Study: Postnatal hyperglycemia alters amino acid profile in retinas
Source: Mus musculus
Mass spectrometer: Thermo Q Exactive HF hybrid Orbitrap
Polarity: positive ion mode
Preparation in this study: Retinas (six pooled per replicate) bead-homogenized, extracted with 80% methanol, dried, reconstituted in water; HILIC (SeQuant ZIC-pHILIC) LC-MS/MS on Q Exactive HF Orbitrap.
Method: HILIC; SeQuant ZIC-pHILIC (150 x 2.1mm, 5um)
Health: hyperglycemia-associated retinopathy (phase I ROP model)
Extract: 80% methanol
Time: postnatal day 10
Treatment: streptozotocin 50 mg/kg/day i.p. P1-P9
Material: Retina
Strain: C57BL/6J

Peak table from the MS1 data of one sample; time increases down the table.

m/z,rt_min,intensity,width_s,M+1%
180.0442,10.61,7.3e4,21,-
208.0635,10.61,6.7e4,15,-
139.0179,10.63,4.0e5,36,-
183.0432,10.63,2.2e5,16,-
150.0582,10.63,8.4e4,8,-
220.0925,10.63,6.1e4,11,-
133.0318,10.63,6.0e4,8,-
227.0069,10.63,5.6e4,10,-
364.2689,10.63,5.2e4,17,-
177.0691,10.63,3.8e4,10,-
309.1287,10.65,3.2e5,15,-
252.1438,10.65,1.9e5,67,14
206.0479,10.65,1.7e5,14,-
232.0425,10.65,1.2e5,24,-
401.2142,10.65,9.9e4,16,-
236.1126,10.65,8.2e4,9,-
143.0814,10.65,7.7e4,14,-
203.0523,10.65,7.0e4,12,-
306.0615,10.65,6.9e4,11,-
104.0910,10.65,5.8e4,8,-
146.1650,10.65,5.5e4,22,-
233.9145,10.65,5.5e4,10,-
164.0667,10.65,4.6e4,19,-
250.1106,10.65,4.1e4,11,-
240.1074,10.65,3.9e4,12,-
328.1137,10.67,3.2e5,11,12
284.0795,10.67,2.5e5,13,-
768.1232,10.67,2.1e5,14,43
426.0473,10.67,1.8e5,14,-
392.0340,10.67,1.6e5,10,-
559.1582,10.67,1.0e5,7,-
311.1232,10.67,9.0e4,7,-
448.0297,10.67,6.0e4,10,-
146.0812,10.67,5.9e4,7,-
251.1235,10.67,5.6e4,7,-
242.0743,10.67,5.4e4,10,-
235.9126,10.67,5.4e4,13,-
233.1129,10.70,4.0e5,12,-
170.0575,10.70,2.5e5,12,-
136.0618,10.70,2.3e5,10,-
335.0944,10.70,1.9e5,11,-
384.5643,10.70,7.7e4,10,-
128.0708,10.70,5.6e4,13,-
164.0292,10.72,3.0e5,11,-
120.0416,10.72,1.8e5,6,-
204.0864,10.72,1.4e5,7,-
695.1335,10.72,9.8e4,8,-
86.0606,10.75,4.3e5,9,-
133.0689,10.75,3.2e5,12,-
336.0869,10.75,2.6e5,9,-
107.0658,10.75,1.2e5,13,-
178.0585,10.78,2.1e5,6,-
222.7925,10.78,1.9e5,13,-
132.1845,10.80,3.8e5,8,-
87.0447,10.80,3.1e5,25,-
72.0560,10.80,3.1e5,7,-
343.1644,10.80,2.7e5,26,-
120.0423,10.80,2.3e5,12,-
627.1555,10.80,1.6e5,9,-
515.2126,10.83,4.3e5,11,-
362.0832,10.83,3.2e5,17,-
136.0479,10.83,3.0e5,12,-
479.1394,10.83,2.5e5,8,-
284.1061,10.85,2.5e5,17,-
226.1908,10.85,1.9e5,7,-
69.8119,10.85,1.0e5,9,-
287.1457,10.87,2.1e5,17,-
259.1070,10.87,2.0e5,17,-
520.2492,10.90,4.4e5,15,-
135.0841,10.90,4.1e5,25,-
132.1540,10.90,3.5e5,18,-
651.3186,10.93,3.2e5,8,-
353.4259,10.93,2.7e5,24,-
136.0482,10.96,4.2e5,15,-
628.3132,10.96,2.8e5,33,-
226.1929,10.96,2.6e5,17,-
416.1973,10.96,1.6e5,14,-
628.3222,10.98,3.0e5,12,-
353.4305,10.98,2.8e5,14,-
904.7810,10.98,2.7e5,26,-
186.9360,10.98,2.3e5,17,-
115.4037,10.98,2.0e5,18,-
461.6183,11.00,3.4e5,21,-
78.2671,11.00,1.9e5,17,-
131.6609,11.03,4.1e5,29,-
132.1249,11.03,3.2e5,15,-
132.0308,11.03,3.1e5,22,-
90.0399,11.03,2.9e5,27,-
904.7682,11.03,2.4e5,16,-
69.8125,11.03,2.0e5,21,-
87.0559,11.03,1.7e5,20,-
332.5614,11.05,3.4e5,16,-
279.2526,11.05,2.8e5,18,-
88.3559,11.05,2.1e5,20,-
235.0246,11.05,2.0e5,15,-
100.5299,11.05,2.0e5,21,-
78.2672,11.05,1.6e5,27,-
88.3195,11.05,1.0e5,14,-
72.0561,11.08,3.4e5,13,-
90.0708,11.08,2.8e5,27,-
